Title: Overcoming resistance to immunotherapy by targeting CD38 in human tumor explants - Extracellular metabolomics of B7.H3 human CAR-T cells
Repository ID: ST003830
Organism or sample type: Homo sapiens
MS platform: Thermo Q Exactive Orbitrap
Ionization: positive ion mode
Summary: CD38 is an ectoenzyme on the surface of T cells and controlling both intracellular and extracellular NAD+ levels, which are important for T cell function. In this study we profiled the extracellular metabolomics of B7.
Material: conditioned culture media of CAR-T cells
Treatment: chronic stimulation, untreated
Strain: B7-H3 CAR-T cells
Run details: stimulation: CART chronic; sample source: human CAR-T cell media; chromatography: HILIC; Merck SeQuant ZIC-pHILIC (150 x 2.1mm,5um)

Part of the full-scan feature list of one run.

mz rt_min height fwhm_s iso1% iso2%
86.117 5.48 7.5e5 7 - -
217.097 5.48 6.7e5 18 - -
270.145 5.48 5.3e5 15 - -
313.152 5.48 5.2e5 10 - -
75.031 5.48 4.5e5 20 - -
144.102 5.50 2.6e6 25 - -
73.076 5.50 1.3e6 6 - -
291.170 5.50 1.1e6 14 29 -
175.119 5.50 8.9e5 36 - -
146.060 5.50 5.9e5 17 - -
120.044 5.50 4.3e5 16 - -
187.144 5.50 4.2e5 46 - -
202.180 5.50 4.2e5 29 - -
210.079 5.50 4.0e5 22 - -
245.150 5.52 1.5e6 24 - -
102.066 5.52 7.9e5 13 - -
73.028 5.52 2.9e5 13 - -
138.116 5.54 1.4e6 20 - -
269.124 5.54 6.4e5 20 - -
319.116 5.54 4.2e5 10 - -
420.150 5.54 3.6e5 36 - -
280.139 5.54 3.1e5 24 - -
175.087 5.54 2.9e5 23 - -
86.118 5.56 7.7e5 15 - -
94.065 5.56 2.9e5 17 - -
132.142 5.57 2.9e6 16 - -
329.142 5.57 5.2e5 17 - -
392.288 5.57 3.1e5 17 - -
76.076 5.59 1.9e6 6 - -
88.103 5.59 3.8e5 18 - -
132.085 5.61 1.8e6 11 - -
86.089 5.61 4.8e5 11 - -
86.101 5.61 4.4e5 15 - -
489.190 5.61 2.9e5 10 - -
320.134 5.63 1.3e6 22 - -
132.092 5.63 1.1e6 22 - -
128.107 5.63 4.9e5 60 - -
287.196 5.63 4.6e5 17 - -
239.176 5.63 2.9e5 17 - -
221.092 5.65 1.4e6 32 - -
132.114 5.65 1.0e6 15 - -
244.154 5.65 5.9e5 20 - -
227.086 5.65 5.4e5 16 - -
155.082 5.67 1.3e6 15 - -
308.117 5.67 4.7e5 14 - -
216.123 5.67 3.8e5 15 - -
112.112 5.69 3.0e5 28 - -
276.090 5.71 3.6e5 21 - -
202.119 5.73 1.3e6 15 - -
151.144 5.73 6.1e5 14 - -
204.113 5.73 4.7e5 5 - -
514.313 5.73 3.4e5 24 - -
207.124 5.73 3.1e5 14 - -
124.087 5.75 1.6e6 16 - -
146.980 5.75 4.5e5 33 - -
198.113 5.75 4.3e5 31 - -
168.138 5.75 3.8e5 22 - -
186.113 5.75 3.7e5 17 - -
85.028 5.75 3.0e5 16 - -
109.101 5.75 2.8e5 17 - -
128.954 5.77 9.8e5 33 - -
168.077 5.77 4.7e5 31 - -
687.214 5.77 4.2e5 33 - -
142.086 5.77 3.8e5 14 - -
162.113 5.77 3.0e5 8 - -
176.092 5.77 2.9e5 10 - -
294.101 5.79 1.9e6 17 - -
370.234 5.79 1.6e6 40 23 -
194.085 5.79 1.2e6 18 - -
158.081 5.79 1.1e6 14 - -
186.076 5.79 6.1e5 13 - -
162.076 5.79 5.9e5 15 - -
202.108 5.79 5.8e5 16 - -
112.087 5.79 5.5e5 9 - -
152.047 5.79 4.3e5 23 - -
135.003 5.79 4.0e5 13 - -
158.093 5.79 3.6e5 15 - -
84.081 5.79 3.3e5 14 - -
186.149 5.79 3.0e5 14 - -
112.051 5.80 1.8e6 13 - -
160.097 5.80 1.0e6 17 - -
132.117 5.80 6.3e5 15 - -
80.049 5.80 4.6e5 8 - -
157.061 5.80 3.1e5 10 - -
185.092 5.80 3.1e5 17 - -
526.222 5.82 6.0e5 24 - -
358.197 5.84 4.2e5 54 - -
134.118 5.84 4.0e5 13 - -
193.155 5.86 2.3e6 10 - -
115.123 5.86 3.3e5 57 - -
86.094 5.88 2.0e6 11 - -
350.182 5.88 1.7e6 17 23 -
106.086 5.88 1.2e6 16 - -
132.119 5.88 1.1e6 21 - -
86.118 5.88 8.0e5 18 - -
131.090 5.88 5.3e5 15 - -
132.110 5.90 1.4e6 24 - -
132.087 5.90 1.0e6 13 - -
326.192 5.92 3.4e5 22 - -
132.061 5.94 2.4e6 9 - -
